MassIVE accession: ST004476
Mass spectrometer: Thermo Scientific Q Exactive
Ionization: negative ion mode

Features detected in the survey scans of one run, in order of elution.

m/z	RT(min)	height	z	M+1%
510.999	9.82	4.9e4	-	-
96.977	9.83	4.7e4	-	-
135.045	9.84	1.1e5	-	-
156.998	9.84	1.1e5	-	-
235.046	9.84	9.1e4	-	-
303.131	9.85	5.2e4	-	-
247.057	9.87	1.0e5	-	-
105.955	9.88	2.3e5	-	-
294.993	9.88	9.5e4	-	-
148.906	9.90	2.0e5	-	-
196.976	9.90	5.3e4	-	-
193.024	9.91	9.6e4	-	-
275.088	9.94	6.9e4	-	-
252.486	9.95	3.4e5	-	-
505.978	9.95	1.6e5	-	-
105.955	9.98	2.3e5	-	-
119.077	9.98	2.3e5	-	-
156.998	9.99	1.0e5	-	-
118.993	10.01	2.4e5	-	-
338.066	10.01	1.1e5	-	-
140.963	10.01	8.4e4	-	-
123.857	10.01	5.3e4	-	-
141.071	10.03	7.4e4	-	-
274.141	10.03	5.0e4	-	-
120.035	10.04	3.5e5	-	-
322.044	10.04	7.4e4	-	-
156.998	10.07	1.0e5	-	-
425.081	10.08	9.6e4	-	-
119.077	10.09	2.1e5	-	-
141.071	10.09	8.4e4	-	-
132.868	10.11	2.9e5	-	-
96.976	10.11	1.1e5	-	-
206.967	10.12	5.5e4	-	-
200.023	10.12	5.4e4	-	-
123.027	10.12	4.5e4	-	-
289.033	10.13	1.1e5	-	-
136.863	10.13	7.8e4	-	-
157.976	10.13	6.4e4	-	-
119.077	10.14	1.8e5	-	-
207.945	10.15	5.5e4	-	-
235.953	10.16	2.8e5	-	-
118.993	10.16	2.2e5	-	-
155.874	10.16	8.9e4	-	-
98.972	10.16	5.0e4	-	-
402.995	10.17	2.5e5	1	11
162.960	10.18	9.6e4	-	-
188.939	10.18	5.4e4	-	-
183.984	10.18	4.6e4	-	-
144.975	10.19	4.7e4	-	-
134.865	10.20	1.7e5	-	-
362.051	10.20	9.2e4	-	-
105.955	10.21	2.6e5	-	-
119.077	10.21	2.0e5	-	-
100.986	10.23	5.0e4	-	-
181.009	10.24	1.9e5	-	-
172.958	10.24	1.4e5	-	-
204.970	10.24	8.6e4	-	-
145.971	10.24	5.7e4	-	-
123.858	10.24	5.3e4	-	-
76.970	10.24	4.8e4	-	-
118.993	10.26	2.3e5	-	-
143.991	10.26	1.8e5	-	-
119.076	10.26	1.7e5	-	-
140.963	10.27	8.2e4	-	-
105.955	10.28	2.4e5	-	-
135.045	10.28	1.2e5	-	-
289.115	10.29	8.2e4	-	-
246.981	10.29	5.2e4	-	-
119.077	10.30	2.3e5	-	-
278.000	10.30	1.0e5	-	-
196.994	10.30	4.7e4	-	-
141.071	10.31	8.3e4	-	-
123.947	10.31	5.2e4	-	-
101.981	10.32	8.8e4	-	-
105.955	10.33	2.4e5	-	-
124.984	10.33	1.1e5	-	-
95.980	10.34	7.2e4	-	-
118.993	10.35	2.1e5	-	-
123.946	10.36	5.3e4	-	-
106.024	10.36	4.5e4	-	-
140.964	10.37	7.2e4	-	-
260.976	10.39	9.4e4	-	-
141.071	10.39	6.2e4	-	-
181.947	10.40	2.3e5	-	-
298.931	10.40	7.2e4	-	-
211.001	10.41	1.1e5	-	-
294.993	10.41	1.1e5	-	-
118.993	10.42	2.3e5	-	-
336.887	10.42	9.1e4	-	-
105.955	10.43	2.2e5	-	-
171.139	10.44	1.8e5	-	-
434.864	10.44	7.3e4	-	-
604.069	10.44	6.0e4	-	-
274.872	10.44	5.6e4	-	-
157.123	10.45	3.7e5	-	-
284.911	10.45	6.2e4	-	-
532.841	10.45	5.9e4	-	-
186.965	10.45	5.1e4	-	-
96.939	10.46	1.1e5	-	-
625.947	10.46	6.5e4	-	-
119.076	10.47	2.4e5	-	-
118.993	10.48	2.5e5	-	-
135.045	10.48	9.7e4	-	-
527.970	10.48	5.9e4	-	-
271.022	10.48	4.9e4	-	-
723.924	10.49	5.5e4	-	-
123.858	10.49	4.8e4	-	-
194.900	10.50	5.9e4	-	-
289.010	10.51	3.8e5	2	20
282.962	10.51	1.1e5	-	-
293.486	10.52	1.2e5	2	21
165.021	10.52	8.0e4	-	-
208.932	10.52	5.6e4	-	-
263.475	10.53	8.9e4	-	-
252.992	10.53	7.7e4	-	-
296.982	10.53	4.7e4	-	-
603.965	10.54	3.5e5	1	14
356.999	10.54	1.7e5	-	-
701.942	10.54	1.4e5	-	-
178.884	10.54	6.6e4	-	-
587.979	10.54	5.5e4	-	-
126.905	10.55	3.3e5	-	-
121.039	10.56	2.4e5	-	-
140.012	10.56	2.2e5	-	-
454.976	10.56	6.2e4	-	-
312.464	10.57	5.5e4	-	-
148.906	10.59	1.3e5	-	-
135.045	10.60	1.1e5	-	-
182.988	10.60	4.5e4	-	-
96.961	10.61	4.3e5	-	-
141.070	10.61	6.0e4	-	-
158.925	10.62	2.2e5	-	-
392.904	10.62	4.4e4	-	-
96.960	10.63	4.6e5	-	-
87.009	10.63	2.8e5	-	-
96.980	10.63	6.9e4	-	-
198.983	10.64	8.2e4	-	-
684.831	10.64	7.7e4	-	-
119.017	10.65	4.2e5	-	-
135.045	10.65	9.9e4	-	-
205.160	10.65	6.4e4	-	-
158.127	10.65	4.5e4	-	-
488.877	10.66	4.8e5	-	-
196.951	10.66	1.5e5	-	-
136.863	10.66	4.4e4	-	-
148.906	10.67	1.3e5	-	-
138.980	10.67	8.2e4	-	-
402.011	10.67	6.7e4	-	-
121.039	10.69	2.0e5	-	-
80.963	10.69	1.6e5	-	-
96.961	10.70	4.5e5	-	-
118.993	10.71	2.5e5	-	-
135.045	10.71	8.8e4	-	-
78.936	10.72	1.6e5	-	-
123.858	10.72	5.6e4	-	-
468.955	10.73	1.5e5	-	-
274.005	10.74	1.2e5	-	-
294.927	10.74	8.8e4	-	-
96.938	10.75	4.8e5	-	-
119.077	10.75	2.3e5	-	-
610.800	10.75	1.9e5	-	-
78.981	10.75	1.5e5	-	-
97.974	10.75	1.5e5	-	-
141.071	10.75	6.5e4	-	-
195.034	10.75	5.9e4	-	-
123.946	10.75	5.5e4	-	-
106.024	10.75	5.0e4	-	-
105.955	10.76	2.2e5	-	-
148.906	10.76	1.4e5	-	-
158.925	10.77	2.2e5	-	-
135.045	10.77	1.0e5	-	-
119.077	10.78	2.2e5	-	-
122.025	10.78	7.6e4	-	-
185.154	10.78	5.7e4	-	-
311.169	10.79	8.2e4	-	-
512.822	10.80	2.1e5	-	-
586.854	10.80	2.0e5	-	-
118.993	10.81	2.4e5	-	-
121.040	10.81	2.1e5	-	-
78.936	10.81	1.3e5	-	-
608.836	10.81	1.1e5	-	-
135.045	10.81	8.9e4	-	-
389.291	10.81	6.5e4	-	-
194.859	10.81	5.6e4	-	-
87.009	10.82	2.8e5	-	-
510.859	10.82	1.7e5	-	-
194.937	10.82	1.6e5	-	-
197.895	10.82	1.1e5	-	-
644.907	10.82	6.7e4	-	-
119.076	10.83	2.3e5	-	-
78.981	10.83	1.3e5	-	-
414.846	10.83	1.1e5	-	-
195.033	10.83	5.5e4	-	-
157.994	10.83	5.4e4	-	-
706.813	10.84	5.7e4	-	-
432.856	10.85	8.0e4	-	-
122.024	10.85	7.2e4	-	-
194.859	10.85	4.6e4	-	-
122.025	10.88	7.1e4	-	-
182.988	10.88	4.6e4	-	-
119.017	10.91	4.8e5	-	-
278.949	10.92	7.4e4	-	-
135.045	10.93	9.5e4	-	-
141.071	10.93	6.0e4	-	-
123.947	10.93	4.6e4	-	-
334.880	10.95	1.8e5	-	-
352.890	10.95	8.9e4	-	-
78.937	10.98	9.4e4	-	-
140.964	10.98	6.3e4	-	-
122.025	11.00	8.1e4	-	-
117.004	11.00	5.4e4	-	-
148.906	11.01	1.6e5	-	-
442.017	11.01	7.8e4	-	-
123.858	11.01	5.4e4	-	-
96.939	11.03	3.7e5	-	-
141.070	11.04	6.9e4	-	-
123.946	11.05	5.8e4	-	-
119.077	11.06	2.3e5	-	-
135.045	11.06	1.2e5	-	-
387.117	11.06	5.7e4	-	-
412.882	11.07	2.8e5	-	-
132.086	11.07	1.3e5	-	-
129.092	11.07	1.0e5	-	-
256.236	11.08	1.8e5	-	-
532.841	11.08	5.5e4	-	-
96.939	11.09	4.6e5	-	-
97.000	11.09	4.2e5	-	-
199.170	11.10	1.7e5	-	-
122.025	11.10	8.0e4	-	-
96.939	11.11	4.3e5	-	-
135.045	11.12	1.0e5	-	-
482.961	11.13	4.8e5	-	-
402.995	11.13	1.3e5	-	-
118.993	11.14	2.3e5	-	-
96.939	11.15	4.4e5	-	-
483.964	11.17	5.0e4	-	-
182.989	11.17	4.9e4	-	-
96.960	11.18	4.8e5	-	-
98.974	11.18	4.0e5	-	-
135.045	11.18	1.0e5	-	-
240.977	11.18	9.0e4	-	-
580.938	11.18	4.7e4	-	-
97.000	11.21	4.2e5	-	-
78.936	11.21	6.6e4	-	-
236.903	11.23	7.1e4	-	-
78.981	11.24	7.2e4	-	-
96.960	11.26	4.4e5	-	-
280.035	11.26	3.1e5	-	-
378.013	11.26	1.1e5	-	-
475.989	11.26	9.2e4	-	-
573.966	11.28	5.0e4	-	-
122.985	11.31	4.9e4	-	-
96.938	11.33	1.8e5	-	-
96.939	11.34	4.2e5	-	-
98.974	11.35	3.3e5	-	-
122.025	11.40	7.5e4	-	-
140.964	11.41	7.2e4	-	-
122.025	11.43	7.5e4	-	-
148.906	11.44	1.6e5	-	-
96.960	11.45	3.1e5	-	-
135.045	11.49	1.1e5	-	-
98.974	11.50	2.9e5	-	-
269.248	11.50	4.5e4	-	-
96.960	11.52	2.2e5	-	-
166.016	11.55	7.2e4	-	-
148.906	11.56	1.5e5	-	-
105.955	11.59	2.8e5	-	-
96.960	11.59	2.1e5	-	-
135.045	11.59	9.7e4	-	-
125.855	11.59	4.4e4	-	-
118.993	11.60	2.4e5	-	-
171.958	11.60	1.9e5	-	-
122.025	11.60	8.1e4	-	-
671.055	11.60	6.3e4	-	-
612.148	11.61	2.6e5	1	12
333.530	11.61	1.8e5	2	20
765.041	11.61	5.9e4	-	-
98.974	11.63	2.2e5	-	-
136.863	11.63	1.4e5	-	-
148.906	11.64	1.6e5	-	-
173.956	11.64	9.0e4	-	-
613.139	11.64	8.2e4	-	-
134.865	11.65	2.8e5	-	-
221.800	11.65	4.7e4	-	-
132.868	11.67	4.7e5	-	-
334.026	11.67	4.0e5	2	24
669.059	11.67	3.8e5	1	24
105.955	11.67	3.2e5	-	-
134.866	11.67	1.8e5	-	-
238.877	11.67	1.6e5	-	-
709.121	11.67	9.2e4	1	22
245.845	11.67	8.1e4	-	-
122.025	11.67	6.9e4	-	-
236.879	11.68	1.6e5	-	-
247.843	11.68	7.8e4	-	-
335.024	11.68	5.8e4	2	56
118.993	11.69	2.1e5	-	-
105.936	11.69	4.6e4	-	-
136.862	11.69	4.4e4	-	-
157.123	11.70	4.0e5	-	-
306.067	11.70	6.9e4	-	-
123.858	11.70	6.2e4	-	-
223.798	11.70	4.4e4	-	-
96.976	11.71	4.6e4	-	-
119.077	11.72	2.4e5	-	-
97.000	11.72	2.2e5	-	-
123.947	11.72	5.7e4	-	-
742.068	11.76	3.2e5	1	25
148.906	11.76	1.6e5	-	-
423.030	11.77	1.3e5	-	-
97.000	11.79	2.2e5	-	-
122.025	11.79	7.6e4	-	-
125.945	11.79	4.4e4	-	-
96.960	11.82	2.6e5	-	-
118.994	11.83	2.3e5	-	-
481.977	11.85	5.3e4	-	-
119.077	11.86	1.7e5	-	-
96.977	11.86	5.5e4	-	-
119.077	11.89	2.5e5	-	-
122.025	11.89	7.9e4	-	-
96.960	11.92	2.7e5	-	-
96.939	11.96	2.0e5	-	-
96.960	11.97	3.1e5	-	-
182.989	12.02	4.9e4	-	-
140.963	12.05	8.0e4	-	-
118.993	12.07	2.4e5	-	-
98.974	12.08	1.5e5	-	-
98.974	12.12	1.6e5	-	-
96.939	12.14	1.8e5	-	-
96.960	12.16	3.2e5	-	-
143.108	12.16	2.1e5	-	-
115.077	12.16	2.0e5	-	-
135.045	12.18	1.3e5	-	-
97.001	12.20	1.5e5	-	-
101.061	12.21	2.2e5	-	-
141.071	12.22	7.0e4	-	-
106.025	12.22	4.6e4	-	-
96.960	12.25	3.2e5	-	-
148.906	12.26	1.5e5	-	-
123.858	12.28	4.6e4	-	-
434.864	12.29	1.0e5	-	-
521.983	12.30	9.6e4	-	-
180.923	12.30	5.2e4	-	-
228.160	12.30	4.8e4	-	-
314.905	12.31	3.7e5	-	-
442.017	12.31	6.8e4	-	-
122.025	12.32	7.9e4	-	-
96.960	12.34	2.7e5	-	-
119.077	12.36	2.4e5	-	-
97.000	12.36	1.8e5	-	-
141.070	12.36	8.3e4	-	-
145.154	12.37	5.1e4	-	-
148.906	12.39	1.5e5	-	-
385.016	12.39	4.7e4	-	-
146.095	12.39	4.5e4	-	-
265.057	12.40	1.3e5	-	-
243.075	12.40	9.5e4	-	-
135.045	12.41	1.1e5	-	-
122.025	12.41	7.8e4	-	-
98.974	12.42	1.6e5	-	-
123.947	12.43	4.5e4	-	-
227.101	12.45	7.4e4	-	-
118.993	12.46	2.6e5	-	-
135.045	12.46	1.1e5	-	-
535.084	12.47	2.1e5	-	-
535.585	12.49	6.6e4	-	-
122.025	12.54	8.9e4	-	-
97.000	12.56	1.6e5	-	-
92.011	12.56	6.6e4	-	-
135.045	12.57	1.2e5	-	-
118.994	12.58	3.0e5	-	-
198.918	12.58	1.0e5	-	-
96.960	12.60	2.7e5	-	-
148.906	12.61	1.4e5	-	-
135.045	12.61	1.1e5	-	-
314.946	12.61	5.5e4	-	-
119.077	12.63	3.0e5	-	-
105.955	12.63	2.9e5	-	-
122.025	12.64	8.6e4	-	-
148.950	12.64	6.7e4	-	-
96.960	12.67	2.5e5	-	-
166.014	12.67	8.1e4	-	-
203.023	12.68	5.2e4	-	-
98.974	12.70	1.4e5	-	-
143.991	12.70	4.6e4	-	-
106.024	12.71	6.0e4	-	-
140.963	12.73	9.3e4	-	-
148.906	12.74	1.4e5	-	-
122.025	12.75	8.9e4	-	-
141.071	12.75	8.7e4	-	-
146.966	12.76	2.4e5	-	-
98.967	12.76	5.6e4	-	-
201.025	12.77	3.8e5	1	13
181.014	12.77	5.3e4	-	-
96.960	12.78	2.8e5	-	-
336.887	12.78	1.6e5	-	-
118.993	12.79	3.0e5	-	-
98.974	12.79	1.1e5	-	-
123.858	12.80	5.7e4	-	-
135.045	12.82	1.3e5	-	-
